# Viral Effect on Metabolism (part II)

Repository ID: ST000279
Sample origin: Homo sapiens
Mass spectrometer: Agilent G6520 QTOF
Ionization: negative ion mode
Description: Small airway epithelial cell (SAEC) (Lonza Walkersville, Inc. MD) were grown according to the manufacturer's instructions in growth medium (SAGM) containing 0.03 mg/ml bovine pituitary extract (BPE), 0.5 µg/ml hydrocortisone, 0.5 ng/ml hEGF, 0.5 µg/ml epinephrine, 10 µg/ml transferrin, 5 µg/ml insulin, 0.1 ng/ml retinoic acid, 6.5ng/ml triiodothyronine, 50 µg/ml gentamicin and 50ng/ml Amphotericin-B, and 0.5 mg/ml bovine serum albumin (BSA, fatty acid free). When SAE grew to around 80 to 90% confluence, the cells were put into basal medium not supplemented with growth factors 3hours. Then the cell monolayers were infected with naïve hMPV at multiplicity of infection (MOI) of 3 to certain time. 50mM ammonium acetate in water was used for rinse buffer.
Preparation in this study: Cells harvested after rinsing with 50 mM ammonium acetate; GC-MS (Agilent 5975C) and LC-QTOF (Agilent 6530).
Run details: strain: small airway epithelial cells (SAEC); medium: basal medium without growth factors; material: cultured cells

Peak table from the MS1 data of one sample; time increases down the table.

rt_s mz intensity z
61 263.100 1.3e3 -
62 269.246 1.8e3 -
62 155.947 1.4e3 -
64 280.986 3.2e3 -
64 448.262 1.6e3 -
65 233.002 2.3e3 -
66 196.995 1.4e3 -
66 443.082 1.2e3 -
70 263.044 3.0e3 -
71 194.986 1.2e3 -
72 307.015 2.0e3 -
77 116.999 1.5e3 -
78 275.104 2.5e3 -
78 265.029 1.6e3 -
78 352.036 1.5e3 -
78 480.971 1.3e3 -
79 235.043 1.6e3 -
80 230.991 4.0e3 -
81 352.089 1.3e3 -
83 248.053 2.3e3 -
85 266.149 1.5e3 -
87 174.958 1.4e3 -
88 344.993 1.3e3 -
88 208.934 1.2e3 -
90 330.982 2.5e3 -
91 327.015 1.7e3 -
91 186.974 1.4e3 -
92 269.247 1.8e3 -
93 137.029 1.7e3 -
94 180.992 3.2e3 -
96 235.043 1.6e3 -
96 454.314 1.4e3 -
96 254.075 1.4e3 -
96 234.999 1.2e3 -
96 196.995 1.2e3 -
97 574.489 3.7e3 1
97 599.507 2.1e3 1
97 234.048 2.1e3 -
97 344.985 1.5e3 -
98 572.478 4.3e3 1
98 183.010 1.6e3 -
98 544.968 1.3e3 -
98 354.853 1.3e3 -
99 536.502 3.8e3 1
99 336.327 2.6e3 -
99 596.524 2.5e3 -
99 271.025 2.5e3 -
99 205.160 2.3e3 -
99 242.177 2.2e3 -
99 538.519 2.0e3 -
99 598.534 1.6e3 -
99 388.815 1.4e3 -
99 343.171 1.3e3 -
99 212.072 1.2e3 -
100 373.295 1.7e3 -
100 401.324 1.6e3 -
100 430.869 1.4e3 -
101 239.061 2.2e3 -
101 313.079 2.0e3 -
101 171.102 1.3e3 -
101 352.855 1.3e3 -
102 822.577 1.8e3 -
103 779.565 3.2e3 -
103 807.587 1.6e3 -
103 906.585 1.5e3 -
103 750.551 1.5e3 -
104 781.475 3.6e3 1
104 564.343 3.2e3 -
104 623.373 3.0e3 -
104 783.450 2.9e3 -
104 773.467 2.9e3 1
104 767.516 2.5e3 -
104 589.364 2.1e3 -
104 606.350 2.0e3 -
104 799.489 1.9e3 -
104 485.282 1.7e3 -
104 629.362 1.6e3 -
104 429.260 1.6e3 -
104 798.492 1.5e3 -
104 711.427 1.5e3 -
104 777.435 1.5e3 -
104 929.546 1.4e3 -
104 693.420 1.3e3 -
104 826.514 1.2e3 -
104 774.552 1.2e3 -
105 502.257 4.1e3 -
105 794.550 3.4e3 1
105 462.280 3.2e3 -
105 446.270 3.2e3 -
105 404.233 2.8e3 -
105 736.522 2.7e3 -
105 420.243 2.7e3 -
105 650.415 2.7e3 -
105 377.190 2.6e3 -
105 735.530 2.5e3 -
105 565.333 2.5e3 -
105 738.506 2.4e3 -
105 757.441 2.4e3 1
105 647.368 2.4e3 -
105 491.295 2.4e3 -
